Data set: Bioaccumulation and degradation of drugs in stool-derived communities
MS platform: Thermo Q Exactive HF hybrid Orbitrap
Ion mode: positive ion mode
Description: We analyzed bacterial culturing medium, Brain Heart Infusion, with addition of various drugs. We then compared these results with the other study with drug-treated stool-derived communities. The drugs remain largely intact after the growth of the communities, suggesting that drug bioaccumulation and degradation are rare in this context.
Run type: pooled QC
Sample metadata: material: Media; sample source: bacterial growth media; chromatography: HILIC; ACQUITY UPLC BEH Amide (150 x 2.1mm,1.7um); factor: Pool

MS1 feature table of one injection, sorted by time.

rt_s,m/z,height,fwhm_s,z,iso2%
168,477.2196,1.9e6,2,1,-
168,551.2868,1.6e6,1,-,-
168,83.0608,1.1e6,2,-,-
168,239.1391,9.9e5,4,-,-
168,440.2253,7.8e5,3,-,-
168,780.4972,7.6e5,3,-,-
168,226.1550,7.5e5,3,-,-
168,448.2401,5.4e5,1,-,-
168,107.0472,5.2e5,2,-,-
168,490.2511,5.1e5,7,-,-
168,482.3094,4.6e5,5,-,-
168,512.2509,4.0e5,4,-,-
169,190.1186,5.0e6,2,-,-
169,231.1452,4.8e6,2,-,-
169,109.0690,3.1e6,2,-,-
169,333.1921,2.8e6,2,1,-
169,329.1822,1.7e6,3,-,-
169,325.0431,1.6e6,2,-,-
169,431.2136,1.5e6,7,-,-
169,227.1029,1.1e6,2,-,-
169,398.2041,1.1e6,3,-,-
169,598.3925,9.3e5,1,-,-
169,438.2538,9.3e5,2,-,-
169,61.0317,9.3e5,2,-,-
169,292.1501,7.4e5,4,-,-
169,61.0326,7.3e5,2,-,-
169,423.2352,6.8e5,7,-,-
169,660.3200,6.0e5,3,-,-
169,245.1263,5.9e5,2,-,-
169,430.2773,5.0e5,6,-,-
169,391.1823,4.8e5,10,-,-
169,72.0511,4.6e5,4,-,-
169,449.2246,4.5e5,3,-,-
169,319.1401,2.5e6,2,-,-
169,362.1559,2.4e6,4,-,-
169,588.2986,1.7e6,3,-,-
169,390.1980,1.5e6,1,-,-
169,155.0427,8.1e5,2,-,-
169,606.2615,7.9e5,3,-,-
169,65.0485,7.7e5,3,-,-
169,346.1612,7.2e5,3,-,-
169,297.1081,6.9e5,2,-,-
169,460.3131,6.8e5,7,-,-
169,63.2034,6.5e5,2,-,-
169,442.2775,6.4e5,7,-,-
169,72.0499,6.4e5,5,-,-
169,63.2592,4.5e5,1,-,-
169,579.8286,4.1e5,3,-,-
169,488.2518,4.0e5,1,-,-
169,456.2930,3.9e5,5,-,-
169,631.3232,4.6e6,2,1,-
169,116.0344,4.4e6,2,-,-
169,385.1289,2.5e6,2,-,-
169,302.1348,1.6e6,2,-,-
169,274.1397,1.6e6,3,-,-
169,428.2866,1.6e6,3,-,-
169,436.2403,1.5e6,2,-,-
169,199.0826,1.4e6,1,-,-
169,149.0576,1.3e6,2,-,-
169,453.2458,1.0e6,3,-,-
169,387.1985,9.7e5,2,-,-
169,248.1242,9.6e5,4,-,-
169,192.0867,8.4e5,4,-,-
169,134.0578,8.2e5,2,-,-
169,150.0762,7.7e5,2,-,-
169,408.1975,7.4e5,6,-,-
169,98.0240,7.3e5,2,-,-
169,531.2771,7.2e5,3,-,-
169,299.1004,6.9e5,2,-,-
169,70.0293,6.4e5,2,-,-
169,359.1562,6.0e5,2,-,-
169,483.2565,5.8e5,2,-,-
169,457.2404,5.7e5,3,-,-
169,377.2031,5.5e5,1,-,-
169,448.1830,5.5e5,2,-,-
169,513.3397,5.1e5,2,-,-
169,256.1658,4.6e5,3,-,-
169,261.1939,4.3e5,5,-,-
169,156.0769,4.3e5,3,-,-
170,188.1758,3.8e6,2,1,-
170,359.2402,3.4e6,5,1,-
170,389.2507,3.1e6,3,1,-
170,151.0793,2.9e6,2,-,-
170,678.3208,2.3e6,2,1,-
170,201.0870,2.0e6,2,-,-
170,620.2772,1.9e6,2,1,-
170,275.1253,1.4e6,2,-,-
170,162.0761,1.3e6,4,-,-
170,402.2714,1.3e6,3,-,-
170,393.2247,1.2e6,2,-,-
170,384.1879,1.1e6,2,-,-
170,419.1772,1.0e6,2,-,-
170,189.0870,9.3e5,2,-,-
170,370.2087,8.2e5,5,-,-
170,417.1984,8.2e5,3,-,-
170,131.0339,7.9e5,2,-,-
170,412.2192,6.7e5,3,-,-
170,486.2324,6.4e5,2,-,-
170,647.3596,6.1e5,2,-,-
170,377.2215,5.8e5,3,-,-
170,85.0288,5.5e5,3,-,-
170,422.2397,5.5e5,2,-,-
170,239.1504,5.2e5,3,-,-
170,442.3020,4.9e5,5,-,-
170,343.1616,4.7e5,2,-,-
170,540.2762,4.1e5,3,-,-
170,476.2354,4.1e5,4,-,-
170,238.1550,2.5e6,2,1,-
170,566.2934,2.2e6,2,1,-
170,283.6503,2.0e6,2,-,-
170,373.2559,1.4e6,3,-,-
170,343.1726,1.4e6,2,-,-
170,447.2274,1.0e6,3,-,-
170,289.1507,9.6e5,4,-,-
170,365.2184,8.1e5,5,-,-
170,186.1238,6.1e5,2,-,-
170,171.0764,5.7e5,2,-,-
170,432.2090,5.4e5,4,-,-
170,352.1978,4.2e5,2,-,-
170,159.0765,4.1e6,4,-,-
170,203.1392,3.7e6,2,-,-
170,301.1506,2.8e6,2,-,-
170,282.1184,2.6e6,4,-,-
170,204.0980,2.4e6,2,-,-
170,131.1292,2.1e6,2,-,-
170,364.1535,1.7e6,2,-,-
170,415.1938,1.5e6,2,1,-
170,379.2090,1.3e6,2,-,-
170,198.0527,1.3e6,2,-,-
170,359.1923,1.2e6,2,-,-
170,408.2344,1.0e6,2,-,-
170,371.2403,8.5e5,2,-,-
170,218.1863,8.3e5,2,-,-
170,388.2189,8.3e5,2,-,-
170,354.2135,8.0e5,2,-,-
170,254.1501,6.7e5,2,-,-
170,232.1194,6.1e5,2,-,-
170,228.1707,6.1e5,3,-,-
170,649.8636,5.9e5,2,2,-
170,458.2974,5.4e5,6,-,-
170,264.1078,5.1e5,4,-,-
170,189.1233,4.7e5,3,-,-
170,113.0712,3.9e5,2,-,-
170,494.2719,3.9e5,4,-,-
170,558.2886,3.5e5,2,-,-
171,326.1824,3.8e6,3,1,-
171,454.3025,2.8e6,3,1,-
171,274.2125,2.7e6,2,-,-
171,713.4195,2.1e6,3,1,-
171,227.6548,1.9e6,3,2,-
171,458.2244,1.8e6,3,1,28
171,212.1394,1.5e6,2,-,-
171,374.2036,7.6e5,2,-,-
171,164.1289,6.8e5,2,-,-
171,172.1207,6.1e5,5,-,-
171,272.1241,5.4e5,2,-,-
171,99.3034,5.1e5,2,-,-
171,404.2329,4.8e5,2,-,-
171,552.2302,3.9e6,2,1,-
171,644.3073,3.7e6,2,-,-
171,290.1347,3.3e6,2,1,-
171,170.0925,3.3e6,2,-,-
171,723.3645,2.3e6,2,3,-
171,315.1662,1.8e6,2,-,-
171,213.1710,1.6e6,2,-,-
171,343.2341,1.4e6,4,-,-
171,511.2506,1.4e6,3,-,-
171,211.1077,1.4e6,2,-,-
171,502.2986,1.1e6,2,-,-
171,434.2243,7.0e5,3,-,-
171,533.2682,6.8e5,2,-,-
171,157.1336,6.1e5,2,-,-
171,131.3328,5.7e5,3,-,-
171,596.3764,5.2e5,3,-,-
171,131.3358,4.5e5,3,-,-
171,137.6100,4.5e5,2,-,-
171,473.3087,3.9e5,5,-,-
171,173.0210,3.7e5,2,-,-
172,331.2340,5.0e6,5,1,-
172,417.2457,5.0e6,2,1,-
172,361.2446,4.4e6,4,1,-
172,334.1609,4.4e6,2,1,-
172,252.1078,3.4e6,4,1,-
172,341.2184,2.6e6,3,1,-
172,463.2038,2.1e6,2,1,26
172,387.1874,1.7e6,2,-,-
172,278.1348,1.4e6,3,-,-
172,519.2930,1.2e6,2,-,-
172,319.1500,1.0e6,2,-,-
172,351.2030,9.5e5,2,-,-
172,428.2139,8.9e5,3,-,-
172,287.1171,7.3e5,2,-,-
172,507.2691,7.2e5,2,-,-
172,355.7135,4.4e5,2,-,-
172,427.2301,4.2e5,4,-,-
172,268.1655,3.9e5,5,-,-
172,299.6873,3.5e5,2,-,-
172,452.2504,3.5e5,3,-,-
172,428.2619,2.4e6,2,1,-
172,234.0973,1.9e6,4,-,-
